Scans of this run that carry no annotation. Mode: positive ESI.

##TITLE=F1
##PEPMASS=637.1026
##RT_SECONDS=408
106.061 <5>; 165.098 <5>; 167.026 <5>; 167.062 <5>; 175.149 <5>; 184.071 <20>
185.032 <6>; 187.057 <5>; 272.081 <11>; 332.107 <43>; 333.107 <21>; 334.094 <9>
339.265 <5>; 359.046 <5>; 419.000 <5>; 420.991 <6>; 439.318 <5>; 457.292 <5>
463.322 <6>; 463.963 <6>; 465.375 <9>; 480.949 <7>; 505.247 <5>; 534.974 <8>
535.947 <6>; 619.105 <5>; 635.318 <5>; 637.106 <100>

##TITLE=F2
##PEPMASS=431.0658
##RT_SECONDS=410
95.084 <4>; 105.064 <6>; 135.116 <10>; 147.109 <7>; 149.126 <5>; 159.115 <6>
165.088 <24>; 167.053 <8>; 175.149 <6>; 185.132 <5>; 187.148 <4>; 199.146 <4>
201.161 <8>; 215.176 <9>; 321.260 <6>; 326.967 <17>; 327.971 <8>; 328.960 <5>
339.265 <12>; 344.975 <100>; 345.973 <27>; 346.972 <21>; 362.989 <6>; 367.996 <5>
381.310 <5>; 414.300 <5>; 415.021 <8>; 416.034 <5>

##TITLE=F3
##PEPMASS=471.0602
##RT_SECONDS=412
106.063 <12>; 121.099 <15>; 140.996 <20>; 184.072 <27>; 199.109 <12>; 225.044 <20>
227.038 <32>; 257.187 <15>; 339.260 <12>; 344.972 <86>; 345.983 <28>; 346.935 <21>
346.977 <41>; 347.962 <14>; 351.225 <65>; 352.228 <23>; 363.975 <12>; 364.973 <16>
396.303 <15>; 397.272 <13>; 415.015 <15>; 417.014 <16>; 417.048 <23>; 454.295 <24>
469.235 <74>; 469.308 <28>; 469.407 <12>; 471.060 <100>

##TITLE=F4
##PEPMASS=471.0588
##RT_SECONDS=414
147.121 <24>; 163.112 <18>; 177.065 <17>; 201.124 <20>; 211.149 <19>; 215.174 <20>
217.071 <17>; 219.163 <28>; 225.026 <27>; 249.199 <18>; 252.037 <21>; 344.972 <80>
345.970 <53>; 346.977 <65>; 347.967 <19>; 348.964 <19>; 351.232 <40>; 352.209 <21>
352.232 <21>; 361.013 <20>; 393.290 <18>; 397.285 <20>; 415.031 <25>; 419.031 <23>
454.228 <20>; 454.292 <47>; 469.324 <19>; 471.060 <100>

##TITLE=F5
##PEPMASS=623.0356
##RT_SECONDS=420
204.978 <8>; 274.934 <5>; 289.941 <8>; 309.954 <4>; 329.957 <5>; 331.953 <14>
333.954 <5>; 349.965 <4>; 351.959 <10>; 353.956 <6>; 373.954 <4>; 393.970 <19>
413.979 <10>; 415.960 <12>; 416.949 <5>; 455.984 <18>; 457.989 <6>; 475.990 <21>
477.004 <6>; 477.991 <34>; 478.981 <5>; 539.882 <4>; 540.005 <94>; 540.993 <9>
541.016 <9>; 558.019 <28>; 621.075 <35>; 623.031 <100>

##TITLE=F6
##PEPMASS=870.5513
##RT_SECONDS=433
185.099 <8>; 203.108 <6>; 303.229 <39>; 304.232 <8>; 414.299 <5>; 422.266 <6>
423.256 <8>; 470.290 <8>; 472.301 <100>; 473.303 <32>; 474.311 <4>; 870.546 <6>

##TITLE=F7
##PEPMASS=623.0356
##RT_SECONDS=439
125.988 <6>; 289.943 <8>; 290.929 <10>; 311.943 <8>; 331.954 <12>; 351.953 <9>
352.941 <6>; 353.953 <8>; 371.970 <5>; 393.967 <22>; 395.956 <5>; 413.979 <19>
415.968 <14>; 416.952 <5>; 455.951 <9>; 455.986 <19>; 457.981 <10>; 475.990 <16>
477.983 <31>; 478.981 <5>; 539.881 <5>; 539.916 <8>; 540.004 <100>; 541.018 <17>
558.020 <33>; 602.014 <4>; 621.072 <35>; 623.030 <95>

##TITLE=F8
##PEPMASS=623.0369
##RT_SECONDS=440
125.989 <4>; 247.934 <6>; 267.940 <6>; 287.950 <7>; 289.940 <6>; 291.930 <6>
329.959 <7>; 331.954 <12>; 333.948 <4>; 343.188 <4>; 351.957 <9>; 353.951 <6>
373.964 <5>; 391.973 <5>; 393.966 <17>; 413.979 <18>; 415.974 <13>; 455.979 <21>
457.984 <6>; 475.995 <23>; 477.989 <36>; 478.979 <6>; 494.003 <7>; 540.007 <100>
541.007 <16>; 558.019 <31>; 621.070 <21>; 623.030 <79>

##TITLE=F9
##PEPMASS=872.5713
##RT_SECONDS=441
109.100 <10>; 121.065 <16>; 123.117 <15>; 173.096 <8>; 175.148 <8>; 185.097 <19>
187.111 <13>; 189.164 <12>; 201.164 <8>; 203.106 <17>; 221.152 <10>; 223.076 <18>
235.172 <8>; 241.091 <29>; 259.097 <22>; 267.207 <15>; 285.219 <18>; 303.230 <100>
304.232 <19>; 305.245 <88>; 306.246 <13>; 414.296 <11>; 423.256 <38>; 424.272 <13>
425.272 <25>; 470.292 <12>; 472.302 <66>; 473.308 <19>

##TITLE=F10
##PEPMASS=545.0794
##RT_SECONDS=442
104.104 <6>; 123.119 <4>; 146.950 <3>; 146.987 <6>; 149.069 <4>; 163.145 <3>
167.054 <13>; 168.059 <6>; 184.070 <8>; 218.088 <3>; 231.140 <3>; 332.107 <4>
336.296 <3>; 341.296 <6>; 342.305 <3>; 403.980 <7>; 404.993 <3>; 418.992 <8>
419.997 <9>; 420.996 <22>; 421.996 <15>; 422.977 <5>; 462.290 <4>; 485.264 <8>
487.273 <13>; 488.280 <3>; 491.060 <5>; 545.078 <100>

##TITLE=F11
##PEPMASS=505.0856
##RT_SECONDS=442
147.063 <3>; 149.043 <12>; 167.055 <52>; 168.055 <5>; 169.050 <4>; 225.040 <3>
344.973 <4>; 400.984 <25>; 401.980 <11>; 402.966 <21>; 403.962 <7>; 404.957 <3>
418.995 <100>; 419.996 <39>; 420.993 <25>; 421.999 <4>

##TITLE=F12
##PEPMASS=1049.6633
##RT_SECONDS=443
216.079 <3>; 218.093 <31>; 219.091 <5>; 245.218 <5>; 263.240 <4>; 290.096 <7>
316.074 <70>; 317.073 <13>; 318.087 <39>; 319.092 <7>; 320.106 <100>; 321.109 <28>
322.107 <7>; 365.250 <4>; 582.336 <9>; 583.328 <4>; 600.348 <12>; 601.354 <4>

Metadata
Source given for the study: animalia
Mass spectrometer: maXis
Preparation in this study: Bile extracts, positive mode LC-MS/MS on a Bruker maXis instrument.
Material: bile
Method: positive mode LC-MS/MS, maXis
Title: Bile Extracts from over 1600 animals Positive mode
